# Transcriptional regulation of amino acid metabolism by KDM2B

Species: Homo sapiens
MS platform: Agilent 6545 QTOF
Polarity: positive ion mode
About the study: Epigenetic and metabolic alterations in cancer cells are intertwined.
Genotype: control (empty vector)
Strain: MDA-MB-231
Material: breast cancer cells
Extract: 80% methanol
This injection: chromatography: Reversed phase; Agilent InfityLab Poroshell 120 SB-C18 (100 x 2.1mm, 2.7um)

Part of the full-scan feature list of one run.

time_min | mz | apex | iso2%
8.29 | 358.7119 | 1.7e5 | -
8.30 | 459.2787 | 5.9e5 | -
8.30 | 313.1542 | 3.7e5 | -
8.30 | 504.3371 | 3.5e5 | -
8.30 | 332.1699 | 3.0e5 | -
8.30 | 520.3128 | 2.4e5 | -
8.30 | 306.1536 | 2.4e5 | -
8.30 | 182.1899 | 1.9e5 | -
8.31 | 546.3081 | 9.0e5 | -
8.31 | 840.6371 | 3.4e5 | -
8.31 | 745.4013 | 2.7e5 | -
8.31 | 360.2005 | 2.5e5 | -
8.31 | 649.7595 | 1.6e5 | -
8.32 | 555.6448 | 2.9e5 | -
8.32 | 904.4259 | 1.6e5 | -
8.33 | 830.4022 | 4.1e5 | -
8.33 | 1037.2466 | 3.5e5 | -
8.35 | 830.1990 | 3.9e5 | -
8.35 | 1037.4986 | 3.7e5 | -
8.35 | 830.0006 | 3.6e5 | -
8.35 | 829.8006 | 2.2e5 | -
8.35 | 830.6017 | 2.2e5 | -
8.35 | 139.0750 | 2.0e5 | -
8.35 | 904.6252 | 1.8e5 | -
8.35 | 1037.9993 | 1.7e5 | -
8.36 | 177.9802 | 2.1e5 | -
8.37 | 438.2306 | 2.5e5 | -
8.37 | 859.9199 | 2.5e5 | -
8.37 | 688.1368 | 2.4e5 | -
8.37 | 497.4792 | 2.0e5 | -
8.38 | 860.1687 | 2.8e5 | -
8.38 | 688.3363 | 2.2e5 | -
8.38 | 563.3150 | 1.6e5 | -
8.38 | 904.8275 | 1.6e5 | -
8.39 | 948.4610 | 7.6e5 | -
8.39 | 759.1719 | 4.1e5 | -
8.40 | 948.2110 | 7.7e5 | -
8.40 | 758.7707 | 4.7e5 | -
8.40 | 758.9716 | 4.3e5 | -
8.40 | 947.9616 | 3.8e5 | -
